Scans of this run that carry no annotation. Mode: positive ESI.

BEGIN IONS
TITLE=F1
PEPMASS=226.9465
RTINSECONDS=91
158.9647 100
224.2419 13
146.1175 11
151.1450 10
140.0612 10
138.0545 9
190.0986 8
140.1432 8
210.1276 8
97.0736 7
108.9853 6
197.1925 5
159.9676 4
END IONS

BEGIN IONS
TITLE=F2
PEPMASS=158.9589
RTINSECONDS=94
130.0641 100
117.0562 93
115.0532 72
132.0802 59
142.0640 27
103.0538 16
131.0686 15
118.0602 11
141.0570 11
133.0851 10
105.0680 7
157.0754 6
140.0497 5
104.0573 5
128.0667 4
116.0524 4
129.0565 3
END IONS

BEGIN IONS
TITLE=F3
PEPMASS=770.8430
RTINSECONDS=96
249.0606 100
701.2036 32
227.0795 29
702.2060 26
475.1333 21
543.1203 21
385.0355 17
476.1338 10
250.0640 8
499.1888 6
701.2797 5
544.1232 4
702.2729 4
431.1656 4
627.1810 4
471.9710 3
545.1233 3
321.0821 3
569.1730 3
END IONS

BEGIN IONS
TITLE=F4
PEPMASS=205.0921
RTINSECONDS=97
118.0642 100
146.0594 68
115.0533 35
143.0723 35
144.0797 29
117.0567 25
132.0802 24
142.0646 19
130.0644 18
188.0705 10
159.0916 9
170.0600 9
119.0676 9
147.0628 7
116.0576 4
145.0833 3
END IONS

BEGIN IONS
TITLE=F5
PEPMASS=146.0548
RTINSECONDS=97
117.0565 100
118.0634 66
115.0532 47
144.0793 36
143.0727 26
103.0525 11
116.0556 10
142.0632 6
128.0529 5
105.0436 5
104.0565 4
127.0551 4
126.0434 3
100.9416 3
END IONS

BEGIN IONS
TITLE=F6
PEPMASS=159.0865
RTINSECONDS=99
130.0649 100
117.0563 89
115.0536 66
132.0803 65
103.0525 42
118.0609 16
142.0664 15
131.0701 13
127.0547 12
105.0672 9
143.0720 9
157.0751 9
116.0564 8
95.0478 8
113.0397 7
104.0582 6
118.9437 6
145.0541 6
102.0449 5
155.9842 4
105.0442 4
117.0301 4
102.9400 4
141.0575 4
113.0694 4
140.0512 4
145.0726 4
106.0716 4
END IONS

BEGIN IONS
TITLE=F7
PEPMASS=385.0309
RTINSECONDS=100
249.0615 100
188.0708 43
250.0671 17
129.1013 17
301.1167 13
203.0526 12
146.0607 12
132.1031 12
118.0639 10
120.0833 7
129.0634 7
144.0807 7
223.1049 7
230.1398 7
168.0615 7
217.1180 7
130.0643 6
175.0331 6
261.1432 6
196.0912 6
255.1132 6
157.0616 6
102.0522 5
189.0747 5
219.1324 5
237.0691 5
155.0804 5
169.0751 5
END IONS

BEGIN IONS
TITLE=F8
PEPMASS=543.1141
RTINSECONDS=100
249.0612 100
188.0698 23
175.0353 11
250.0650 10
146.0571 7
273.1162 7
489.7082 7
205.0974 7
427.0524 6
263.9619 5
219.1345 5
331.0607 5
124.0380 5
491.2451 5
236.0355 5
402.1898 5
301.1456 5
339.0435 5
324.0918 4
158.0925 4
230.0727 4
226.9524 4
282.0430 4
526.5646 4
391.9886 4
539.2352 4
241.0337 4
199.9856 4
END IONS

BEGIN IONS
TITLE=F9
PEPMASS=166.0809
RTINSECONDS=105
120.0798 100
103.0531 92
104.0569 12
121.0830 12
102.0457 6
105.0430 5
118.0643 4
107.0476 4
END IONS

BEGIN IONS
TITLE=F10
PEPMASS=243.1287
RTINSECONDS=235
120.0800 100
227.0850 66
97.0389 36
134.0955 33
153.1019 31
103.0538 28
123.0255 26
97.0088 24
132.1019 24
105.0688 19
139.0557 18
241.1901 17
199.0892 15
119.0583 14
209.0746 14
154.0724 14
148.1135 13
130.0851 12
175.1211 12
95.0599 12
228.0866 12
110.0700 11
112.0210 11
184.0791 10
121.0785 9
171.1107 8
98.0601 8
113.0411 8
END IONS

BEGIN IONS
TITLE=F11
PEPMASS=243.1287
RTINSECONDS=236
120.0793 100
227.0853 75
132.1013 63
134.0960 46
97.0382 35
103.0534 31
97.0092 24
123.0268 23
153.1022 22
154.0749 20
105.0698 20
241.1909 18
130.0633 15
139.0573 15
175.1254 15
148.1099 14
135.0933 14
167.0525 12
197.1281 12
199.0891 11
95.0597 11
169.0783 11
184.0778 11
228.0873 10
185.0766 10
98.0602 10
241.0980 10
123.0029 9
END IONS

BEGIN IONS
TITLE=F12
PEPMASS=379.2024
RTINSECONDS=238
114.0906 100
185.0920 24
259.1655 21
120.0797 18
263.1388 17
217.1550 10
110.0707 10
216.1223 10
129.1025 7
159.0928 7
301.1176 7
213.0862 7
166.0863 6
125.0709 6
150.0914 5
115.0920 5
136.0752 5
343.1280 4
160.0971 4
295.1657 4
130.0642 4
213.1581 4
198.1125 4
196.0620 4
227.1159 3
287.1402 3
END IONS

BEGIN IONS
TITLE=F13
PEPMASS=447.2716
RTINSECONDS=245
201.1233 100
244.1645 55
169.1338 48
129.1013 34
226.1540 31
333.2209 30
229.1551 24
156.1016 18
197.1281 15
141.1021 11
202.1262 11
229.1189 10
230.1571 9
333.7208 9
102.0534 9
110.0702 8
120.0806 8
227.1570 7
147.1136 7
183.1481 7
155.0813 5
245.1711 5
183.1142 5
336.1587 4
130.1042 4
185.0908 4
215.1399 4
152.0686 4
END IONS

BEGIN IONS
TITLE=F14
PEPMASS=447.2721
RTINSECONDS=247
333.2216 100
201.1230 84
333.7217 39
244.1647 32
447.2765 31
226.1544 24
169.1333 23
197.1279 20
229.1551 19
229.1175 19
129.1019 14
202.1263 8
334.2238 7
156.1019 6
227.1583 5
245.1701 4
141.1014 4
187.1073 4
391.2131 4
170.1366 3
102.0535 3
230.1588 3
147.1125 3
END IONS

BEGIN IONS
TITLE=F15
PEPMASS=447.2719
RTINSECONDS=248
333.2207 100
201.1230 85
333.7226 39
447.2768 37
169.1338 34
244.1660 26
226.1546 21
197.1288 19
129.1015 17
229.1175 16
229.1549 13
202.1264 8
334.2249 7
156.1018 7
230.1583 5
245.1683 4
235.1600 4
170.1390 3
END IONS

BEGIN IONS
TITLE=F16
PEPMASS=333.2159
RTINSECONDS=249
136.0610 100
129.1024 39
110.0698 38
120.0791 28
134.9552 22
105.0676 20
215.1408 18
98.0585 17
216.1411 16
130.0475 15
168.0496 15
116.0685 14
130.0645 12
212.1039 12
170.0592 12
226.1525 12
137.0686 11
244.1718 11
127.0827 11
107.0510 10
97.0284 10
158.0619 9
187.1415 9
162.9414 9
132.0793 9
170.0835 9
103.0526 9
156.0789 8
END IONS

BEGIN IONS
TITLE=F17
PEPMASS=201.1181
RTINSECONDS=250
98.0585 100
118.0635 91
160.0744 88
124.1107 83
144.0427 75
117.0571 74
130.0646 57
115.0538 56
154.0725 51
143.0729 47
142.0625 36
119.0336 34
145.0522 33
170.0605 31
98.0469 29
117.9335 28
144.0773 26
159.0931 26
106.9898 25
155.0680 25
174.1290 24
127.0542 23
131.0653 22
152.0809 22
146.0572 21
157.0883 21
97.0259 20
128.9494 20
END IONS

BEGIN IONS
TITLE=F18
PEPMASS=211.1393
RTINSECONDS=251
98.0592 100
154.0734 72
138.1271 57
114.0906 36
183.1486 31
155.1555 20
175.1237 17
137.1061 17
155.0778 14
136.1006 12
96.0441 12
123.0900 12
99.0618 11
103.0530 10
118.0626 10
165.1012 10
137.0705 10
126.0405 10
129.0678 10
121.0624 10
138.1104 9
163.1234 8
138.0540 8
121.0498 8
140.0466 8
138.0360 8
141.0670 8
146.0578 7
END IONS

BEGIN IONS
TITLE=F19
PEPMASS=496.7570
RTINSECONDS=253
183.1493 100
110.0700 98
129.1017 87
211.1448 77
263.1364 64
496.7626 61
264.1424 49
252.1076 38
229.1534 30
120.0808 27
374.1932 27
130.0479 24
202.0876 22
102.0541 21
236.1115 20
251.1322 20
141.1012 19
215.1420 19
323.1823 19
328.1233 19
187.1082 18
213.1213 18
132.1019 17
184.1540 17
230.0770 17
136.0763 16
219.1137 16
187.0716 15
END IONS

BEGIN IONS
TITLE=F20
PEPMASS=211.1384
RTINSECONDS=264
98.0590 100
114.0904 62
195.0913 33
154.0723 32
183.1493 30
138.1270 28
167.0593 27
140.0498 14
153.0651 13
127.0857 13
115.0539 13
139.1302 12
132.1019 10
184.1530 9
196.0937 9
110.0606 8
135.0940 8
99.0629 7
155.1533 6
168.0634 6
195.1179 6
169.0759 6
137.0693 5
110.0722 5
153.1373 5
120.0793 5
97.0641 5
141.0560 5
END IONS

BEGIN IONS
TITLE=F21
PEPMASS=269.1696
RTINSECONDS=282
120.0802 100
110.0711 53
97.9685 32
164.1068 27
106.0642 27
143.1169 27
147.0903 26
194.9894 24
195.1480 24
136.0603 23
107.0605 22
181.0769 20
193.1353 20
111.9806 18
150.9982 18
207.0522 18
191.1188 17
118.9226 17
159.0904 17
140.1088 16
143.0719 16
149.1036 16
109.0757 16
148.0993 16
132.0665 16
122.0941 15
168.0658 15
209.1257 15
END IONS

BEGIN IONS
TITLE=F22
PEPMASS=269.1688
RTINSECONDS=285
203.1537 100
135.0908 73
249.1592 61
147.0937 54
110.0691 53
207.0531 43
120.0797 42
152.0701 36
97.9684 34
136.0623 34
193.1323 32
164.1070 30
121.0801 29
223.0882 28
144.0817 28
191.1163 27
107.0105 27
161.9554 27
194.9910 27
267.1118 27
192.1229 26
179.0800 24
193.1007 24
195.0887 23
197.0685 22
224.1020 22
134.0901 22
141.0007 22
END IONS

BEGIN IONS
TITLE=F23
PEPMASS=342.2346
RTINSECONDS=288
229.1548 100
120.0799 70
134.9557 32
162.0915 28
183.1484 23
180.1011 18
121.0647 18
144.0814 17
134.0960 15
230.1585 13
132.0789 11
264.1234 9
222.1114 8
131.0493 8
98.0582 7
121.0824 7
129.1022 7
163.0956 7
132.1003 7
105.0680 7
181.1037 7
152.9679 6
142.9917 6
183.1138 5
135.9548 5
246.1115 5
342.2382 4
306.1342 4
END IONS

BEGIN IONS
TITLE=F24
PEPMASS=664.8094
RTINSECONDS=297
664.8141 100
533.2352 62
398.6994 25
256.1436 18
341.1609 17
534.2408 17
447.2311 16
568.7772 16
612.2932 16
193.0817 15
284.1407 12
399.1983 12
129.1029 12
569.2825 11
130.0655 11
647.3063 10
145.0592 9
391.1914 9
214.0812 9
515.2267 9
655.8085 9
436.1817 8
656.3092 8
400.2000 8
410.1828 8
106.0498 7
401.1812 7
428.1938 7
END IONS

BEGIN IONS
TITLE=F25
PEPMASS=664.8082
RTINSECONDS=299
533.2346 100
130.0631 55
664.8092 44
447.2203 39
159.0904 36
284.1408 32
341.1611 27
213.0861 26
155.0812 26
187.1101 25
534.2356 25
342.1617 24
185.0902 23
111.0551 23
125.0715 23
155.1165 22
232.0901 21
644.2458 20
391.6949 20
612.3029 20
612.8006 20
438.7174 20
106.0502 19
401.1725 19
523.2496 19
272.1383 18
285.1291 18
386.2009 18
END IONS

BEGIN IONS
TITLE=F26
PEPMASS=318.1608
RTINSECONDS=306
159.0922 100
162.9734 86
132.0809 59
120.0786 54
130.0660 45
315.1550 43
184.0880 37
251.0792 34
133.0821 29
215.0620 28
187.0896 27
180.9853 27
217.0953 25
235.0877 25
170.0544 24
114.0910 22
135.0610 22
315.1076 21
199.0886 20
297.1226 20
130.0862 19
157.0116 19
158.0591 19
260.1476 19
146.0608 19
312.0846 19
158.9664 18
212.1416 18
END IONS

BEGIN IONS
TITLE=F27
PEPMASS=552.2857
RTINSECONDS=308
552.2907 100
529.2991 74
120.0797 65
215.1026 55
318.1809 44
187.1088 29
262.1188 27
530.2996 20
445.2413 18
362.1696 18
377.1451 18
204.1341 17
205.0982 16
319.1604 16
417.2470 15
232.1289 14
445.7396 13
544.2758 13
476.2128 12
169.0975 12
549.3035 11
319.1876 11
531.3062 10
129.1017 10
326.1747 9
474.2681 9
216.1059 8
543.2807 8
END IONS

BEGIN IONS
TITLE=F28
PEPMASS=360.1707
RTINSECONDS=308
357.1679 100
199.1821 73
357.6681 70
99.0427 68
120.0805 64
220.0861 42
129.1004 37
96.0420 36
336.1543 35
116.9615 35
153.0540 35
299.0993 32
195.0910 31
341.1056 31
292.0991 31
134.9561 30
139.0537 30
163.0345 30
166.9957 30
171.0913 30
232.0841 28
98.0951 28
223.0835 28
267.1127 27
313.1351 27
131.0831 26
152.1422 26
165.0790 26
END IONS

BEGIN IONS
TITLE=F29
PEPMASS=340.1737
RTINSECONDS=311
340.1782 100
337.1699 18
133.0855 8
337.6711 7
134.9557 6
144.0762 5
177.1109 3
122.0642 3
220.8364 3
315.1573 2
99.0431 2
161.0012 2
338.1708 2
166.0913 2
114.0915 2
188.1037 2
177.0659 2
204.0741 1
109.0633 1
199.1441 1
315.6610 1
233.0666 1
132.9596 1
179.9657 1
218.0987 1
240.1123 1
323.1479 1
155.0702 1
END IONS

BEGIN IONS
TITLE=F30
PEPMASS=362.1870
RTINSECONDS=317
362.1914 100
359.1824 16
133.0844 10
144.0767 10
359.6830 8
233.0709 5
145.0156 5
120.0782 5
102.0658 5
199.1786 5
220.0889 4
177.1128 4
327.0968 4
309.0880 4
138.0328 3
196.0880 3
203.0822 3
147.0372 3
328.0979 3
204.0700 3
263.1390 3
360.1828 3
213.0992 3
183.0775 3
281.0931 3
189.0414 3
205.0137 3
110.0707 2
END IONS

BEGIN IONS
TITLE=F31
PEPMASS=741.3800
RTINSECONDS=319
741.3847 100
284.1275 16
398.1667 14
511.2542 13
229.1519 7
120.0792 7
168.1093 7
136.0759 6
731.3073 6
323.1219 6
509.1682 6
155.0890 6
226.1535 5
512.2369 5
519.7985 5
570.9439 5
133.0860 5
197.1262 5
215.0979 5
229.0974 5
266.1295 5
339.2171 5
647.6686 5
679.8452 5
228.0892 5
330.1475 5
466.7530 5
480.5844 5
END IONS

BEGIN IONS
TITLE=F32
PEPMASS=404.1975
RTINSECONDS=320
404.2020 100
128.1060 9
287.1956 8
401.1928 6
133.0848 4
245.1858 3
401.6950 3
288.2018 2
99.0426 2
247.0307 2
152.9475 2
393.2117 2
111.0429 2
252.1268 2
134.9790 1
325.0431 1
261.1278 1
324.9445 1
212.9917 1
265.0410 1
323.1954 1
349.1799 1
129.1092 1
283.0512 1
129.0554 1
402.1943 1
305.1577 1
155.0669 1
END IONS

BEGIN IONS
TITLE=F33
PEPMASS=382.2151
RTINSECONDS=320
133.0851 100
122.0638 29
144.0776 24
111.0436 23
177.1121 22
100.0509 21
155.0701 18
99.0430 18
166.0909 14
175.0970 13
129.0543 12
136.9738 10
124.0810 10
219.1228 9
131.0690 9
173.0812 7
134.0883 7
303.0982 7
113.0594 7
197.1103 6
120.0813 5
214.9895 5
305.1585 5
125.0582 5
217.1062 5
230.9616 4
241.1363 4
188.1046 4
END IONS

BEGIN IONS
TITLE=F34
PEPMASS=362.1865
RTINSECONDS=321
133.0855 100
102.0662 37
327.0990 32
177.1113 26
124.0794 21
111.0715 15
309.0861 13
155.0981 12
281.0917 11
330.1544 10
107.0488 9
220.0961 8
115.0746 7
146.0585 7
360.1356 7
360.1861 7
111.0420 7
281.1201 7
359.1818 6
100.0502 6
113.0606 5
146.0911 5
147.0739 5
359.6943 5
175.0958 5
348.2311 5
246.1174 5
136.0737 5
END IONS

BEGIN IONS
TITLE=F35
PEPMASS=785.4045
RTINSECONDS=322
785.4106 100
133.0842 3
177.1108 2
155.0703 2
99.0445 1
417.7175 1
781.4564 1
287.1490 1
764.4418 1
116.0715 1
219.1173 1
229.1245 1
233.9450 1
195.1140 1
199.0978 1
533.2443 1
741.6863 1
766.4429 1
261.1330 1
134.0904 1
227.0966 1
431.1193 1
367.0885 1
763.4243 1
157.0863 1
178.1156 1
238.0742 1
307.1604 1
END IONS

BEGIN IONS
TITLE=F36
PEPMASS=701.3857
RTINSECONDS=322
701.3907 100
133.0857 20
697.3612 20
229.1547 19
120.0802 15
262.1191 14
349.1464 13
450.7088 10
166.0908 10
697.2097 9
510.1942 9
263.1452 8
698.3869 8
154.1284 8
189.0570 8
191.0355 7
259.1103 7
170.0601 7
291.1718 7
347.1985 7
316.1579 7
488.0891 7
556.7985 7
699.4315 7
213.0731 7
281.1219 7
590.6444 7
146.0558 6
END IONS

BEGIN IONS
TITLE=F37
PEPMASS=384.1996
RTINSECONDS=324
384.2043 100
381.1966 7
133.0849 6
144.0763 4
381.6975 3
166.0903 3
136.9736 2
177.1119 2
382.1909 2
308.9754 1
214.9880 1
188.1026 1
230.9593 1
154.9853 1
382.6939 1
373.2140 1
210.1180 1
155.0698 1
221.1405 1
359.1839 1
122.0647 1
248.9728 1
END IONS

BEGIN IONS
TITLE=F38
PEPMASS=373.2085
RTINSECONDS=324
133.0849 100
144.0764 62
166.0903 58
177.1124 47
188.1033 21
122.0632 13
221.1379 13
124.0806 9
102.0666 9
155.0983 9
146.0935 8
131.0688 8
373.2101 6
265.1659 5
134.0890 5
117.0910 4
170.0605 4
129.0529 4
213.0661 3
111.0724 3
178.1158 3
291.9314 3
199.0131 3
309.1908 3
END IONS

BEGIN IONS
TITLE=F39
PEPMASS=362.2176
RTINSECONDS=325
133.0855 100
102.0664 55
124.0799 41
155.0981 26
177.1120 22
146.0928 15
134.0888 5
221.1407 5
220.0879 4
199.1260 4
111.0717 4
131.0689 4
175.0973 4
END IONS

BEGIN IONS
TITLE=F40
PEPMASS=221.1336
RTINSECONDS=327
191.0862 100
134.9542 70
118.9228 40
107.0486 34
119.0449 32
130.0638 31
196.0937 31
105.0458 29
95.0486 28
103.0534 27
152.9673 27
163.1228 27
164.0350 26
192.0923 26
209.0110 24
115.0509 23
118.9983 23
121.0862 23
129.0688 22
196.1274 22
125.0077 21
154.0690 21
165.0211 21
143.0656 20
189.0701 20
207.0928 19
109.0762 19
132.0466 18
END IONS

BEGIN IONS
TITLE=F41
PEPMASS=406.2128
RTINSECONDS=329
406.2173 100
133.0856 6
403.2097 5
144.0766 5
403.7096 3
166.0905 3
177.1120 2
188.1030 2
404.2054 2
404.7044 1
395.2237 1
210.1169 1
134.9781 1
124.0797 1
131.0679 1
232.1289 1
111.0434 1
102.0654 1
99.0426 1
221.1369 1
END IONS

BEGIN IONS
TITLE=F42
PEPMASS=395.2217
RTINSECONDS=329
133.0852 100
144.0761 70
177.1121 44
166.0894 37
188.1029 24
124.0797 14
210.1159 12
102.0660 11
221.1382 10
395.2194 7
122.0635 5
232.1301 5
134.0888 5
178.1159 5
155.0983 5
146.0928 4
175.0960 4
END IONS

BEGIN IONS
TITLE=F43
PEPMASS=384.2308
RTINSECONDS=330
133.0853 100
102.0665 52
124.0799 31
177.1121 25
155.0987 24
146.0929 16
111.0724 8
136.9735 5
221.1380 5
199.1260 4
134.0883 4
214.9895 4
143.1165 3
308.9743 3
END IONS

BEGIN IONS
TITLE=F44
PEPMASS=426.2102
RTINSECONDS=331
133.0848 100
99.0431 49
122.0636 42
111.0433 38
144.0774 24
426.2137 23
129.0550 20
131.0706 16
102.0651 15
177.1121 14
155.0701 13
125.0594 12
124.0800 11
134.0888 10
166.0903 10
199.0929 9
173.0808 6
100.0504 6
241.1347 6
261.1293 6
287.1479 6
113.0590 6
110.0658 5
170.0511 5
120.0803 4
380.1906 4
137.0584 4
178.1193 4
END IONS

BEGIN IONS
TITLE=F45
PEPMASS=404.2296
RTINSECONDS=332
134.9780 100
133.0856 81
144.0757 78
152.9462 54
203.0401 47
177.1107 47
125.0268 40
116.9683 36
143.0350 35
118.9835 33
265.0427 32
247.0309 23
233.0689 22
221.0503 21
152.9883 19
189.0470 18
146.0592 18
102.0661 18
197.1313 17
240.1145 17
130.0623 16
321.1235 16
113.0967 16
161.0479 16
268.1016 16
287.1331 15
188.0697 15
136.9743 15
END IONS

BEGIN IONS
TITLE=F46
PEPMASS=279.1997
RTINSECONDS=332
220.0879 100
192.0938 77
191.0853 61
120.0801 33
203.0846 26
205.1012 21
193.0966 18
202.0789 18
147.1115 17
130.0857 16
219.0778 16
221.0912 15
185.1646 13
195.1488 13
246.1806 12
204.0925 11
235.1119 10
142.0399 9
115.0523 8
103.0520 8
234.9996 8
129.1046 7
189.0721 7
148.1148 6
155.0602 6
121.0826 5
190.0766 5
231.0798 5
END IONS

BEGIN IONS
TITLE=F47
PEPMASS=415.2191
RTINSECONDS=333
149.0233 100
133.0860 44
102.0658 22
177.1115 18
150.0264 16
103.0558 15
144.0735 15
144.0406 13
167.0310 13
281.0154 13
395.1292 10
413.1797 10
127.0491 10
251.1418 10
130.0852 10
134.9565 10
160.0460 9
301.1574 9
412.1898 9
117.0728 9
198.9874 9
121.0248 8
413.2086 8
130.9983 8
170.0557 8
189.0117 8
262.1490 8
142.9917 8
END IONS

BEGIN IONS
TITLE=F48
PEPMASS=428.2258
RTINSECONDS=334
428.2302 100
133.0850 7
144.0774 5
425.2225 4
177.1114 3
426.2148 3
166.0901 3
425.7246 2
188.1031 2
426.7183 2
210.1161 2
417.2384 1
221.1386 1
122.0634 1
99.0437 1
134.0890 1
111.0439 1
232.1305 1
219.1219 1
155.0707 1
241.1351 1
199.0956 1
131.0710 1
102.0659 1
END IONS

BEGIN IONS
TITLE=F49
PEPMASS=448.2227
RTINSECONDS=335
448.2284 100
133.0850 14
177.1121 10
122.0633 8
124.0788 5
166.0902 5
102.0657 4
155.0697 4
445.2224 4
241.1332 4
99.0428 3
144.0799 3
131.0707 3
188.0697 3
149.0203 3
111.0436 3
129.0544 2
446.2260 2
175.0952 2
445.7268 2
375.2121 2
305.1589 2
173.0804 2
285.1597 2
153.0830 2
243.1200 2
347.1670 2
210.1169 2
END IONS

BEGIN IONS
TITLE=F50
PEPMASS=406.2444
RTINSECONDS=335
133.0854 100
102.0663 41
177.1121 36
124.0800 36
155.0980 33
146.0931 14
221.1394 7
199.1248 7
134.0884 6
111.0730 5
131.0686 4
168.1063 3
END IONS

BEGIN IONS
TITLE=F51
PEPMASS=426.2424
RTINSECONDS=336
144.0763 100
133.0854 92
166.0899 82
188.1025 46
177.1128 34
210.1163 29
417.2401 20
221.1390 18
417.7413 18
232.1290 14
155.0976 12
131.0690 11
254.1446 11
122.0622 10
265.1665 9
146.0929 9
102.0653 9
418.2454 8
175.0993 8
276.1632 7
199.1244 6
124.0778 6
178.1145 5
99.0429 5
199.0924 5
142.0901 5
END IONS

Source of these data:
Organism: Photorhabdus or Xenorhabdus
MS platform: impact
Preparation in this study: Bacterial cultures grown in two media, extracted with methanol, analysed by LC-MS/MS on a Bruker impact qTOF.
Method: Bruker impact qTOF LC-MS/MS
Material: bacterial culture extract
Extract: methanol
Data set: PhotoXeno Thai screen
